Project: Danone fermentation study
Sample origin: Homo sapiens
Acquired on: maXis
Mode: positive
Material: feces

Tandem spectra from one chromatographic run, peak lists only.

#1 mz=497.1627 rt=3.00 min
x=107.0487 y=49 | x=155.0668 y=41 | x=165.0488 y=36 | x=181.0517 y=81 | x=187.1110 y=54 | x=213.1185 y=46 | x=251.1240 y=36 | x=255.0819 y=43 | x=265.1380 y=37 | x=282.1289 y=44 | x=295.0932 y=43 | x=327.1662 y=37 | x=329.1280 y=39 | x=355.1636 y=38 | x=367.0952 y=53 | x=368.1192 y=36 | x=495.1437 y=41 | x=497.1642 y=999

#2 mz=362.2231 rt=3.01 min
x=89.0592 y=999 | x=90.0618 y=88 | x=102.0676 y=390 | x=105.0341 y=88 | x=124.0789 y=235 | x=133.0851 y=752 | x=155.0990 y=256 | x=160.9913 y=111 | x=163.0746 y=637 | x=164.0769 y=251 | x=168.1045 y=219 | x=174.9987 y=83 | x=177.1122 y=660 | x=186.1217 y=88 | x=264.2021 y=92 | x=264.8762 y=127 | x=309.1977 y=108 | x=360.0640 y=85

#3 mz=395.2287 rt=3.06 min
x=89.0583 y=951 | x=102.0663 y=169 | x=133.0857 y=999 | x=134.0894 y=171 | x=144.0750 y=324 | x=166.0915 y=560 | x=177.1111 y=397 | x=188.1071 y=487 | x=195.1008 y=79 | x=199.1209 y=94 | x=210.1186 y=249 | x=221.1354 y=257 | x=261.1284 y=92 | x=262.1571 y=178 | x=276.1702 y=90 | x=283.1708 y=104 | x=297.3365 y=96 | x=384.7389 y=88

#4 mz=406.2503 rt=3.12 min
x=80.0514 y=77 | x=87.0403 y=64 | x=89.0573 y=461 | x=102.0682 y=348 | x=107.0689 y=79 | x=124.0769 y=149 | x=133.0858 y=999 | x=134.0890 y=109 | x=146.0934 y=134 | x=149.0596 y=91 | x=155.0994 y=236 | x=175.1028 y=58 | x=177.1117 y=438 | x=178.1146 y=72 | x=199.1235 y=174 | x=221.1368 y=290 | x=233.0794 y=58 | x=286.0870 y=71

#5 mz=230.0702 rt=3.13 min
x=77.0376 y=23 | x=105.0330 y=524 | x=106.0369 y=36 | x=145.0182 y=25 | x=149.0589 y=145 | x=150.0627 y=91 | x=160.9904 y=63 | x=163.0270 y=86 | x=179.0015 y=109 | x=181.0373 y=47 | x=197.0126 y=185 | x=207.0536 y=70 | x=215.0224 y=246 | x=225.0644 y=45 | x=230.0707 y=999

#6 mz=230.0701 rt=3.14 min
x=77.0371 y=28 | x=105.0329 y=497 | x=106.0350 y=52 | x=149.0591 y=152 | x=150.0630 y=79 | x=160.9903 y=64 | x=163.0266 y=77 | x=179.0017 y=99 | x=181.0378 y=46 | x=197.0125 y=217 | x=198.0168 y=26 | x=207.0538 y=56 | x=212.0987 y=26 | x=215.0228 y=275 | x=216.0248 y=21 | x=225.0624 y=49 | x=230.0699 y=999

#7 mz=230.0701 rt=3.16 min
x=95.0508 y=49 | x=105.0328 y=683 | x=106.0356 y=56 | x=149.0601 y=176 | x=150.0608 y=104 | x=160.9896 y=49 | x=163.0280 y=118 | x=178.9994 y=111 | x=181.0369 y=74 | x=197.0119 y=201 | x=198.0147 y=51 | x=215.0226 y=289 | x=225.0658 y=55 | x=230.0705 y=999

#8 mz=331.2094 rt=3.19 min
x=105.0323 y=96 | x=149.0601 y=680 | x=150.0623 y=55 | x=230.0670 y=41 | x=329.1975 y=91 | x=331.2100 y=999

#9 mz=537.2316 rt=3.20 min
x=149.0612 y=108 | x=161.0595 y=132 | x=233.0815 y=64 | x=267.0642 y=64 | x=267.1298 y=85 | x=295.0278 y=66 | x=300.1121 y=74 | x=307.0748 y=62 | x=325.2029 y=93 | x=326.1223 y=64 | x=330.1166 y=64 | x=341.0037 y=68 | x=343.1561 y=98 | x=362.1673 y=76 | x=475.2240 y=87 | x=490.9566 y=72 | x=535.2869 y=70 | x=537.2350 y=999

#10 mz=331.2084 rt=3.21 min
x=105.0344 y=81 | x=149.0598 y=999 | x=150.0596 y=57 | x=160.9886 y=55 | x=230.0715 y=60 | x=329.2001 y=94 | x=331.2082 y=688

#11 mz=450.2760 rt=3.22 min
x=80.0520 y=87 | x=89.0587 y=775 | x=102.0663 y=201 | x=118.9381 y=50 | x=124.0808 y=108 | x=133.0845 y=999 | x=134.0869 y=77 | x=155.1005 y=360 | x=168.1065 y=51 | x=175.0986 y=88 | x=177.1137 y=576 | x=199.1273 y=142 | x=200.1295 y=62 | x=221.1372 y=237 | x=232.1353 y=47 | x=233.0739 y=59 | x=243.1516 y=71 | x=447.7343 y=76

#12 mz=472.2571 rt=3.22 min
x=89.0581 y=97 | x=133.0872 y=78 | x=144.0816 y=52 | x=149.0585 y=43 | x=166.0931 y=52 | x=177.1117 y=60 | x=210.1183 y=108 | x=221.1395 y=45 | x=232.1309 y=40 | x=233.0772 y=114 | x=261.1101 y=107 | x=276.1571 y=39 | x=461.2685 y=138 | x=461.7590 y=39 | x=469.2480 y=141 | x=469.7480 y=145 | x=470.2606 y=138 | x=472.2562 y=999

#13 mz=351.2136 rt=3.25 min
x=95.0849 y=62 | x=110.0698 y=68 | x=114.0736 y=68 | x=175.0878 y=60 | x=193.1624 y=51 | x=215.0222 y=78 | x=232.9888 y=55 | x=235.0949 y=136 | x=235.2265 y=66 | x=289.1115 y=51 | x=295.1714 y=53 | x=305.1003 y=53 | x=321.1420 y=105 | x=323.6852 y=72 | x=341.2363 y=62 | x=349.1613 y=160 | x=349.1924 y=130 | x=351.2155 y=999

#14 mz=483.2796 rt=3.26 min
x=89.0588 y=999 | x=102.0697 y=116 | x=133.0855 y=677 | x=144.0770 y=163 | x=166.0906 y=545 | x=175.1045 y=69 | x=177.1111 y=475 | x=188.1035 y=299 | x=199.1230 y=83 | x=210.1147 y=242 | x=221.1392 y=385 | x=232.1308 y=98 | x=254.1387 y=76 | x=265.1691 y=125 | x=283.1685 y=68 | x=310.1887 y=71 | x=327.2170 y=68 | x=483.2785 y=118

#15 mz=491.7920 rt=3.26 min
x=89.0583 y=537 | x=133.0846 y=999 | x=144.0755 y=216 | x=166.0901 y=449 | x=168.1065 y=151 | x=177.1142 y=242 | x=188.1000 y=360 | x=197.0661 y=144 | x=199.1288 y=354 | x=210.1102 y=177 | x=254.1424 y=141 | x=285.0637 y=246 | x=303.0351 y=200 | x=472.2853 y=190 | x=472.7845 y=193 | x=483.2821 y=537 | x=483.7839 y=472 | x=484.2758 y=252

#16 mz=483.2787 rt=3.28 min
x=89.0583 y=502 | x=91.0625 y=246 | x=133.0833 y=999 | x=144.0753 y=726 | x=145.0605 y=229 | x=156.0734 y=202 | x=166.0936 y=431 | x=171.0675 y=257 | x=177.1103 y=906 | x=178.1144 y=191 | x=179.0018 y=197 | x=188.1037 y=753 | x=323.1299 y=197 | x=325.0644 y=262 | x=349.1767 y=218 | x=380.9967 y=213 | x=480.6921 y=229 | x=481.2361 y=306

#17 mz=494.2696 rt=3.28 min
x=89.0587 y=152 | x=124.0784 y=136 | x=133.0846 y=170 | x=177.1185 y=82 | x=189.1075 y=80 | x=210.1173 y=77 | x=221.1367 y=116 | x=232.1323 y=103 | x=233.0813 y=78 | x=243.1526 y=82 | x=287.1367 y=75 | x=303.0289 y=80 | x=459.1417 y=114 | x=491.2539 y=153 | x=491.7621 y=89 | x=491.8109 y=116 | x=492.3018 y=102 | x=494.2701 y=999

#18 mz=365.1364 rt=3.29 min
x=121.0666 y=14 | x=153.0722 y=18 | x=160.9982 y=15 | x=168.0376 y=14 | x=179.0052 y=17 | x=195.0734 y=14 | x=210.9528 y=16 | x=215.0284 y=21 | x=243.1047 y=17 | x=246.0813 y=16 | x=251.1292 y=24 | x=266.1010 y=15 | x=295.1559 y=17 | x=313.1363 y=14 | x=322.7000 y=14 | x=339.1978 y=16 | x=363.1758 y=28 | x=365.1357 y=999

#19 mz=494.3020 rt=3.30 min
x=80.0541 y=144 | x=89.0596 y=522 | x=90.0624 y=81 | x=102.0628 y=69 | x=107.0723 y=67 | x=124.0808 y=134 | x=133.0857 y=999 | x=134.0843 y=86 | x=146.0927 y=87 | x=155.1008 y=199 | x=164.1061 y=169 | x=168.1052 y=71 | x=177.1119 y=372 | x=199.1253 y=193 | x=221.1318 y=108 | x=233.0780 y=68 | x=253.0893 y=67 | x=303.0313 y=77

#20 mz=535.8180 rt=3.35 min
x=89.0590 y=999 | x=103.0436 y=274 | x=122.0636 y=242 | x=133.0876 y=849 | x=166.0871 y=398 | x=177.1121 y=730 | x=188.1032 y=462 | x=218.1009 y=215 | x=254.1443 y=306 | x=276.0961 y=226 | x=276.1523 y=333 | x=298.1659 y=311 | x=524.8279 y=231 | x=527.3017 y=833 | x=527.8093 y=365 | x=528.3140 y=215 | x=533.2789 y=242 | x=535.8179 y=876

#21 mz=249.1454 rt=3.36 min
x=104.0743 y=34 | x=105.0317 y=69 | x=129.0559 y=52 | x=157.1059 y=28 | x=160.9891 y=95 | x=191.1021 y=40 | x=197.0573 y=27 | x=200.1112 y=43 | x=218.0972 y=40 | x=220.1165 y=37 | x=221.0107 y=27 | x=230.0246 y=31 | x=230.0716 y=51 | x=233.0344 y=37 | x=237.0368 y=42 | x=241.1376 y=40 | x=247.1237 y=28 | x=249.1460 y=999

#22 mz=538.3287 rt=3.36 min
x=80.0525 y=124 | x=87.0422 y=191 | x=89.0592 y=717 | x=117.0889 y=79 | x=124.0816 y=143 | x=131.0723 y=91 | x=133.0846 y=976 | x=146.0997 y=142 | x=155.0957 y=242 | x=177.1121 y=999 | x=188.1016 y=79 | x=221.1390 y=293 | x=243.1522 y=231 | x=265.1690 y=143 | x=337.1037 y=119 | x=535.1916 y=89 | x=535.2828 y=130 | x=535.7904 y=135

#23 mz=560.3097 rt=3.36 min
x=89.0588 y=91 | x=133.0845 y=74 | x=166.0921 y=43 | x=177.1171 y=41 | x=210.1128 y=40 | x=254.1452 y=40 | x=276.1554 y=40 | x=337.1060 y=59 | x=349.1891 y=30 | x=481.2544 y=26 | x=549.3160 y=62 | x=549.7070 y=31 | x=549.8165 y=96 | x=550.3229 y=32 | x=557.3138 y=47 | x=557.8076 y=74 | x=558.3207 y=43 | x=560.3100 y=999

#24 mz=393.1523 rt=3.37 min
x=81.0707 y=100 | x=129.0504 y=113 | x=149.0715 y=110 | x=179.0019 y=97 | x=198.1364 y=122 | x=206.0415 y=93 | x=208.1393 y=103 | x=229.1248 y=97 | x=265.0160 y=97 | x=277.0634 y=184 | x=282.0780 y=106 | x=317.2227 y=110 | x=337.1039 y=106 | x=367.1100 y=103 | x=377.0703 y=97 | x=380.1094 y=126 | x=391.2133 y=197 | x=393.1518 y=999

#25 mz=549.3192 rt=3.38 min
x=89.0591 y=136 | x=133.0853 y=249 | x=166.0904 y=70 | x=177.1129 y=86 | x=188.1037 y=56 | x=221.1351 y=76 | x=232.1301 y=40 | x=233.0783 y=123 | x=276.1545 y=49 | x=337.1058 y=999 | x=338.1086 y=184 | x=339.1227 y=40 | x=549.3186 y=52

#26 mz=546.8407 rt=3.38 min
x=89.0579 y=147 | x=133.0848 y=203 | x=166.0914 y=47 | x=177.1137 y=55 | x=210.1176 y=48 | x=233.0797 y=105 | x=254.1413 y=43 | x=337.1045 y=999 | x=338.1071 y=121 | x=545.2911 y=82

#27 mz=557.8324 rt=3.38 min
x=89.0578 y=918 | x=133.0849 y=728 | x=144.0732 y=182 | x=149.0580 y=182 | x=166.0864 y=531 | x=177.1133 y=306 | x=188.1092 y=236 | x=210.1119 y=190 | x=232.1295 y=256 | x=265.1645 y=174 | x=276.1415 y=182 | x=277.0979 y=213 | x=337.1087 y=271 | x=338.1104 y=197 | x=549.3209 y=976 | x=549.8307 y=511 | x=550.3369 y=194 | x=557.8373 y=999

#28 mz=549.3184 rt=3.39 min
x=89.0582 y=93 | x=133.0874 y=79 | x=233.0771 y=121 | x=337.1046 y=999 | x=338.1068 y=205

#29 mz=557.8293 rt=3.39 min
x=89.0599 y=999 | x=133.0846 y=714 | x=144.0792 y=170 | x=149.0582 y=184 | x=152.0458 y=207 | x=155.0975 y=166 | x=177.1128 y=309 | x=188.1043 y=175 | x=233.0826 y=184 | x=241.0804 y=170 | x=243.1471 y=290 | x=254.1416 y=267 | x=273.1043 y=198 | x=298.1695 y=244 | x=347.0230 y=189 | x=394.1207 y=180 | x=549.3080 y=249 | x=557.8257 y=203

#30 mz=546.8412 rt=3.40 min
x=133.0867 y=59 | x=233.0758 y=155 | x=337.1051 y=999 | x=338.1095 y=120

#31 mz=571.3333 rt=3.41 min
x=89.0585 y=887 | x=107.0664 y=134 | x=133.0861 y=999 | x=144.0792 y=130 | x=166.0915 y=527 | x=175.0961 y=130 | x=177.1114 y=731 | x=188.1034 y=265 | x=190.1218 y=136 | x=210.1146 y=186 | x=221.1350 y=164 | x=232.1296 y=298 | x=254.1459 y=233 | x=337.1015 y=412 | x=365.1329 y=427 | x=549.8126 y=134 | x=560.8457 y=127 | x=568.2861 y=114

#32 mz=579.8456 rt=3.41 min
x=89.0592 y=727 | x=133.0849 y=863 | x=144.0768 y=319 | x=166.0890 y=472 | x=177.1104 y=714 | x=188.1019 y=434 | x=199.1288 y=315 | x=209.0782 y=493 | x=232.1349 y=280 | x=267.1572 y=582 | x=320.1749 y=251 | x=365.1350 y=255 | x=568.8557 y=272 | x=569.3564 y=349 | x=571.3339 y=922 | x=571.8436 y=412 | x=577.3785 y=438 | x=579.8414 y=999

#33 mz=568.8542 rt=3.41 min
x=87.0428 y=165 | x=89.0580 y=977 | x=133.0834 y=999 | x=134.0892 y=132 | x=144.0770 y=350 | x=166.0922 y=239 | x=177.1090 y=756 | x=184.0745 y=114 | x=188.1035 y=245 | x=210.1160 y=555 | x=221.1387 y=388 | x=231.0479 y=149 | x=254.1434 y=283 | x=285.0693 y=156 | x=316.1122 y=118 | x=543.1849 y=123 | x=560.3503 y=158 | x=567.3024 y=386

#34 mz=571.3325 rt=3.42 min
x=89.0601 y=717 | x=133.0854 y=986 | x=166.0892 y=178 | x=168.1032 y=136 | x=177.1195 y=184 | x=179.0051 y=155 | x=188.0983 y=143 | x=191.0698 y=152 | x=210.1189 y=479 | x=243.1500 y=257 | x=254.1411 y=425 | x=261.1088 y=143 | x=263.1198 y=136 | x=337.1060 y=152 | x=338.1091 y=168 | x=355.1157 y=149 | x=365.1367 y=999 | x=571.3315 y=181

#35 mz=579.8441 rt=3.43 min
x=89.0591 y=999 | x=117.0921 y=230 | x=124.0829 y=221 | x=133.0881 y=905 | x=155.0979 y=349 | x=177.1100 y=561 | x=221.1399 y=255 | x=232.1298 y=289 | x=240.1560 y=255 | x=254.1413 y=366 | x=267.1648 y=323 | x=335.1263 y=221 | x=337.1078 y=463 | x=367.1463 y=234 | x=569.3661 y=276 | x=571.3248 y=570 | x=571.8434 y=230 | x=579.8427 y=808

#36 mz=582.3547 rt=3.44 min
x=80.0547 y=165 | x=87.0420 y=155 | x=89.0593 y=931 | x=102.0660 y=91 | x=107.0762 y=82 | x=117.0889 y=123 | x=133.0851 y=999 | x=134.0863 y=123 | x=146.0926 y=106 | x=155.1005 y=230 | x=164.1064 y=104 | x=177.1122 y=683 | x=199.1229 y=349 | x=221.1400 y=389 | x=243.1519 y=180 | x=265.1678 y=249 | x=267.1572 y=151 | x=337.0998 y=93

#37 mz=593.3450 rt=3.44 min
x=89.0581 y=166 | x=133.0844 y=190 | x=144.0758 y=44 | x=164.0702 y=58 | x=166.0895 y=129 | x=177.1132 y=93 | x=188.1019 y=93 | x=210.1188 y=56 | x=221.1397 y=58 | x=225.1434 y=44 | x=232.1278 y=48 | x=254.1432 y=51 | x=276.1584 y=46 | x=343.1644 y=999 | x=344.1715 y=275 | x=466.2356 y=77 | x=467.2425 y=69 | x=591.3190 y=691

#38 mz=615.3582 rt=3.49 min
x=89.0572 y=999 | x=133.0844 y=868 | x=177.1129 y=799 | x=181.0444 y=178 | x=188.1042 y=305 | x=232.1334 y=371 | x=265.1605 y=336 | x=303.1153 y=340 | x=316.1130 y=216 | x=337.1035 y=282 | x=530.9504 y=208 | x=611.8199 y=243 | x=612.2386 y=181 | x=612.3297 y=231 | x=612.7354 y=185 | x=612.8846 y=289 | x=613.3057 y=371 | x=615.3514 y=262

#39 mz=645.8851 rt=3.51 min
x=133.0851 y=233 | x=151.0405 y=124 | x=166.0900 y=267 | x=177.1121 y=310 | x=181.0505 y=257 | x=188.0973 y=119 | x=210.1107 y=97 | x=313.0949 y=136 | x=334.1196 y=172 | x=337.1058 y=999 | x=343.1035 y=143 | x=365.0311 y=121 | x=513.1990 y=97 | x=634.8956 y=131 | x=637.3852 y=175 | x=637.8759 y=322 | x=643.4052 y=189 | x=645.8817 y=451

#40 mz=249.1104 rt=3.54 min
x=85.0672 y=42 | x=94.9493 y=28 | x=107.0514 y=44 | x=119.0853 y=29 | x=121.1021 y=35 | x=123.0710 y=33 | x=161.0928 y=41 | x=170.0712 y=46 | x=186.0363 y=36 | x=197.0140 y=95 | x=209.0480 y=50 | x=212.0894 y=42 | x=215.1067 y=37 | x=229.0797 y=37 | x=231.1408 y=70 | x=239.1080 y=31 | x=245.0797 y=35 | x=249.1090 y=999

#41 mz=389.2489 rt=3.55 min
x=107.0463 y=35 | x=166.0865 y=30 | x=167.0683 y=91 | x=179.0838 y=35 | x=233.0949 y=24 | x=234.0767 y=26 | x=273.1363 y=29 | x=278.0964 y=27 | x=294.0923 y=27 | x=309.0988 y=28 | x=319.1004 y=63 | x=337.1085 y=72 | x=351.1242 y=27 | x=357.1435 y=36 | x=369.1329 y=117 | x=370.1355 y=34 | x=387.1516 y=39 | x=389.2513 y=999

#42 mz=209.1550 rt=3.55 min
x=93.0689 y=124 | x=99.0801 y=69 | x=105.0329 y=596 | x=107.0485 y=54 | x=120.9961 y=59 | x=121.0996 y=82 | x=123.0428 y=59 | x=124.1249 y=56 | x=125.0936 y=82 | x=132.9952 y=52 | x=149.0604 y=999 | x=158.1061 y=65 | x=159.0559 y=67 | x=160.9795 y=61 | x=173.1299 y=63 | x=183.0610 y=78 | x=191.1405 y=100 | x=209.1558 y=204

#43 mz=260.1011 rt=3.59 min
x=105.0305 y=605 | x=105.0730 y=762 | x=107.0482 y=683 | x=109.1081 y=631 | x=126.0643 y=657 | x=133.0993 y=526 | x=168.9358 y=709 | x=171.1176 y=657 | x=173.0569 y=683 | x=174.9661 y=999 | x=178.1358 y=605 | x=178.9955 y=683 | x=182.9918 y=552 | x=198.0208 y=552 | x=201.1637 y=868 | x=230.9352 y=552 | x=238.9740 y=526 | x=240.0842 y=736

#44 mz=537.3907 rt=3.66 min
x=89.0447 y=114 | x=129.1005 y=118 | x=146.0918 y=124 | x=147.1131 y=152 | x=189.0848 y=130 | x=211.0555 y=108 | x=233.0761 y=105 | x=337.1079 y=179 | x=337.2563 y=167 | x=338.1084 y=121 | x=341.1583 y=114 | x=483.3614 y=182 | x=494.9549 y=158 | x=511.2500 y=114 | x=519.3849 y=173 | x=535.2889 y=281 | x=535.3218 y=223 | x=537.3925 y=999

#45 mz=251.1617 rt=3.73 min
x=107.0521 y=21 | x=120.0806 y=18 | x=136.9325 y=28 | x=149.0562 y=22 | x=169.2105 y=29 | x=173.1338 y=18 | x=174.9728 y=19 | x=210.0828 y=21 | x=216.0255 y=29 | x=217.1180 y=22 | x=220.0762 y=41 | x=227.0327 y=29 | x=233.1985 y=24 | x=235.0486 y=20 | x=235.1344 y=21 | x=235.2057 y=26 | x=244.0955 y=19 | x=251.1615 y=999

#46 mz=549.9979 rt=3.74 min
x=89.0580 y=69 | x=133.0905 y=96 | x=177.1124 y=111 | x=233.0774 y=130 | x=234.0822 y=45 | x=337.1040 y=999 | x=338.1107 y=273

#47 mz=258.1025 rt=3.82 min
x=105.0320 y=465 | x=106.0365 y=211 | x=150.9792 y=130 | x=160.9194 y=192 | x=163.0766 y=285 | x=164.0776 y=484 | x=169.0542 y=186 | x=178.9823 y=136 | x=180.9796 y=161 | x=183.0299 y=186 | x=197.0128 y=136 | x=209.0664 y=186 | x=215.0191 y=714 | x=216.1275 y=192 | x=233.0676 y=161 | x=243.0587 y=161 | x=255.0555 y=230 | x=258.1015 y=999

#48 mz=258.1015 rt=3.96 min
x=105.0333 y=155 | x=117.0909 y=56 | x=160.9907 y=171 | x=163.0760 y=121 | x=164.0760 y=229 | x=179.0015 y=276 | x=191.0604 y=60 | x=197.0126 y=479 | x=197.0841 y=188 | x=206.0850 y=123 | x=209.0669 y=90 | x=215.0227 y=690 | x=216.0218 y=59 | x=217.0237 y=42 | x=233.0340 y=48 | x=239.1306 y=44 | x=255.0562 y=62 | x=258.1013 y=999

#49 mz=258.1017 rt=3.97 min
x=105.0325 y=252 | x=106.0360 y=44 | x=117.0906 y=124 | x=160.9906 y=138 | x=163.0750 y=233 | x=164.0808 y=208 | x=179.0014 y=374 | x=191.0601 y=67 | x=197.0118 y=394 | x=197.0828 y=203 | x=198.0158 y=59 | x=206.0873 y=133 | x=209.0680 y=66 | x=215.0228 y=522 | x=216.0272 y=39 | x=240.1324 y=36 | x=255.0557 y=38 | x=258.1020 y=999

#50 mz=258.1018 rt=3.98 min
x=105.0330 y=331 | x=117.0909 y=86 | x=160.9908 y=155 | x=163.0760 y=193 | x=164.0774 y=214 | x=179.0020 y=422 | x=180.0058 y=45 | x=191.0594 y=61 | x=197.0114 y=410 | x=197.0841 y=202 | x=198.0166 y=57 | x=206.0896 y=178 | x=209.0706 y=90 | x=215.0233 y=704 | x=216.0269 y=52 | x=233.0318 y=74 | x=240.1316 y=44 | x=258.1016 y=999

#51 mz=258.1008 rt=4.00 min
x=105.0331 y=426 | x=117.0918 y=90 | x=145.0729 y=150 | x=160.9905 y=148 | x=163.0742 y=280 | x=164.0787 y=368 | x=179.0015 y=278 | x=189.0424 y=62 | x=197.0121 y=488 | x=197.0858 y=245 | x=206.0935 y=126 | x=207.0537 y=71 | x=209.0699 y=84 | x=215.0231 y=557 | x=238.0401 y=68 | x=239.1313 y=108 | x=240.1304 y=64 | x=258.1020 y=999

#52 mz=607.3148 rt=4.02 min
x=111.0727 y=96 | x=133.0868 y=155 | x=177.1165 y=127 | x=213.0819 y=92 | x=221.1361 y=162 | x=261.1098 y=369 | x=262.1151 y=157 | x=269.1074 y=284 | x=287.1152 y=162 | x=333.1679 y=146 | x=351.1806 y=355 | x=365.1343 y=505 | x=366.1432 y=767 | x=367.1463 y=385 | x=369.1959 y=512 | x=370.2016 y=118 | x=387.2056 y=999 | x=607.3175 y=989

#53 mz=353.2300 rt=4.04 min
x=83.0485 y=17 | x=84.0863 y=18 | x=151.0445 y=18 | x=163.1385 y=18 | x=185.0612 y=20 | x=191.1043 y=17 | x=239.0092 y=17 | x=239.0602 y=15 | x=259.1060 y=14 | x=271.1741 y=18 | x=293.1483 y=15 | x=297.1354 y=19 | x=336.1032 y=19 | x=337.2083 y=15 | x=337.2662 y=16 | x=351.1811 y=33 | x=351.2120 y=103 | x=353.2289 y=999

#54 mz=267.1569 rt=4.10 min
x=131.0038 y=43 | x=135.1122 y=37 | x=143.1058 y=36 | x=149.0947 y=54 | x=192.0661 y=39 | x=202.0935 y=48 | x=204.9729 y=34 | x=207.0988 y=47 | x=216.2552 y=45 | x=217.0166 y=40 | x=224.1124 y=40 | x=231.1449 y=45 | x=233.1777 y=57 | x=249.1470 y=56 | x=249.1934 y=43 | x=265.0585 y=51 | x=265.1265 y=42 | x=267.1577 y=999

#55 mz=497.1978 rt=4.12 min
x=175.1097 y=63 | x=197.0121 y=44 | x=233.0810 y=52 | x=259.0935 y=807 | x=260.0971 y=107 | x=261.1096 y=999 | x=262.1114 y=60 | x=263.1151 y=51 | x=317.1391 y=56 | x=377.1558 y=78 | x=437.1865 y=55 | x=497.1988 y=719

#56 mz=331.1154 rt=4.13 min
x=149.0592 y=999 | x=150.0647 y=78 | x=331.1173 y=547

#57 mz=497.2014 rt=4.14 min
x=259.0948 y=999 | x=260.0996 y=153 | x=261.1094 y=345 | x=262.1147 y=88 | x=497.1987 y=201

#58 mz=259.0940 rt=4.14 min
x=259.0942 y=999

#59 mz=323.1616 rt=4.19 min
x=107.0438 y=98 | x=108.0505 y=121 | x=133.0638 y=43 | x=137.0969 y=47 | x=181.0196 y=46 | x=189.0772 y=43 | x=197.0102 y=54 | x=199.1172 y=49 | x=201.1217 y=53 | x=211.2431 y=53 | x=237.0845 y=43 | x=263.1348 y=64 | x=298.1424 y=56 | x=313.0946 y=54 | x=321.1239 y=49 | x=321.1677 y=96 | x=321.2051 y=46 | x=323.1600 y=999

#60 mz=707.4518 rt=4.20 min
x=245.1540 y=124 | x=253.1592 y=47 | x=271.1689 y=126 | x=283.1668 y=94 | x=284.1730 y=44 | x=297.1827 y=55 | x=317.2265 y=75 | x=335.2369 y=247 | x=336.2393 y=83 | x=353.2479 y=999 | x=354.2503 y=276 | x=355.2578 y=83 | x=365.1361 y=44 | x=371.2567 y=369 | x=372.2622 y=115 | x=389.2683 y=651 | x=390.2712 y=220 | x=407.2773 y=68

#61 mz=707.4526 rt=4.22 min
x=243.1393 y=63 | x=245.1512 y=86 | x=271.1694 y=131 | x=283.1694 y=156 | x=335.2356 y=135 | x=336.2350 y=116 | x=353.2470 y=999 | x=354.2493 y=215 | x=365.1333 y=180 | x=366.1383 y=77 | x=371.2592 y=324 | x=372.2629 y=86 | x=373.2748 y=97 | x=389.2703 y=601 | x=390.2749 y=64 | x=405.2627 y=68 | x=407.2793 y=421 | x=408.2766 y=116

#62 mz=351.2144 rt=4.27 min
x=111.0720 y=66 | x=142.0594 y=64 | x=149.0644 y=66 | x=183.1201 y=178 | x=194.1150 y=84 | x=225.1611 y=75 | x=227.1413 y=84 | x=232.1199 y=77 | x=235.1320 y=66 | x=244.0824 y=86 | x=244.1194 y=75 | x=245.1572 y=148 | x=274.0759 y=121 | x=294.2499 y=84 | x=311.2195 y=148 | x=339.2295 y=61 | x=349.1945 y=73 | x=351.2135 y=999

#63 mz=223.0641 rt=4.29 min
x=83.0885 y=107 | x=84.9599 y=88 | x=119.0014 y=84 | x=123.0409 y=92 | x=131.0006 y=92 | x=139.1176 y=84 | x=144.0658 y=119 | x=163.1126 y=80 | x=166.9821 y=122 | x=190.0582 y=107 | x=194.1081 y=103 | x=195.9712 y=100 | x=199.1216 y=130 | x=207.0321 y=280 | x=207.1760 y=84 | x=209.0096 y=218 | x=218.0327 y=100 | x=223.0622 y=999

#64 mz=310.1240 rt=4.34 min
x=100.0204 y=470 | x=116.0157 y=369 | x=118.0316 y=366 | x=166.9551 y=999 | x=184.9643 y=115 | x=197.9969 y=120 | x=223.0201 y=215 | x=254.0624 y=189 | x=279.0823 y=64 | x=291.1944 y=44 | x=310.1228 y=239

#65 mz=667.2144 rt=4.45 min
x=337.1047 y=471 | x=338.1086 y=118 | x=353.0997 y=999 | x=354.1021 y=202

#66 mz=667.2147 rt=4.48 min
x=337.1049 y=521 | x=338.1077 y=74 | x=353.0995 y=999 | x=354.1030 y=233

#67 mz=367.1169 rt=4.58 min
x=123.0460 y=41 | x=365.0870 y=68 | x=365.1353 y=999 | x=367.1129 y=160

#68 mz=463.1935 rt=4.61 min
x=93.0694 y=39 | x=95.0831 y=39 | x=114.0745 y=46 | x=119.0848 y=47 | x=165.0479 y=46 | x=171.1230 y=65 | x=189.0996 y=52 | x=223.1340 y=47 | x=244.0709 y=50 | x=248.1576 y=41 | x=272.2032 y=52 | x=295.1576 y=50 | x=337.0682 y=43 | x=377.2651 y=41 | x=413.2998 y=95 | x=445.2404 y=74 | x=461.2270 y=58 | x=463.1922 y=999

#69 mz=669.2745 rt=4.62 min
x=117.0687 y=40 | x=136.9263 y=39 | x=143.0066 y=41 | x=154.0772 y=42 | x=169.0995 y=41 | x=199.1486 y=74 | x=227.1433 y=104 | x=228.1449 y=54 | x=261.1178 y=41 | x=337.1018 y=149 | x=353.0988 y=130 | x=369.1699 y=57 | x=407.0532 y=39 | x=549.2350 y=79 | x=550.2324 y=59 | x=609.2532 y=171 | x=610.2588 y=48 | x=669.2769 y=999

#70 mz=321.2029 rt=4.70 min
x=105.0462 y=72 | x=114.0771 y=64 | x=117.0880 y=81 | x=139.0435 y=96 | x=141.0511 y=59 | x=152.0571 y=74 | x=175.1431 y=69 | x=197.0081 y=99 | x=206.9889 y=69 | x=211.0055 y=76 | x=228.9840 y=64 | x=257.0641 y=57 | x=261.0723 y=59 | x=303.1212 y=86 | x=319.1316 y=69 | x=319.1562 y=72 | x=319.1836 y=160 | x=321.2037 y=999

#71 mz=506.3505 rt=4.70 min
x=261.1104 y=999 | x=262.1158 y=127 | x=269.1340 y=72 | x=377.2887 y=47 | x=452.3206 y=75 | x=453.3134 y=46 | x=470.3236 y=103

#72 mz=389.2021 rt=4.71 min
x=140.0033 y=130 | x=149.0125 y=57 | x=154.0039 y=159 | x=163.0072 y=110 | x=172.9777 y=52 | x=182.0373 y=77 | x=191.0379 y=82 | x=210.0653 y=280 | x=219.0740 y=78 | x=238.0963 y=558 | x=247.1027 y=63 | x=266.1274 y=999 | x=267.1312 y=59 | x=303.1133 y=46 | x=306.9988 y=120 | x=319.0899 y=65 | x=321.1214 y=130 | x=363.0593 y=80

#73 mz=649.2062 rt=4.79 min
x=335.0904 y=177 | x=337.1048 y=999 | x=338.1048 y=105

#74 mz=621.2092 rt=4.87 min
x=233.0847 y=49 | x=307.0507 y=82 | x=307.0942 y=999 | x=308.0992 y=254 | x=337.1046 y=243 | x=338.1077 y=55
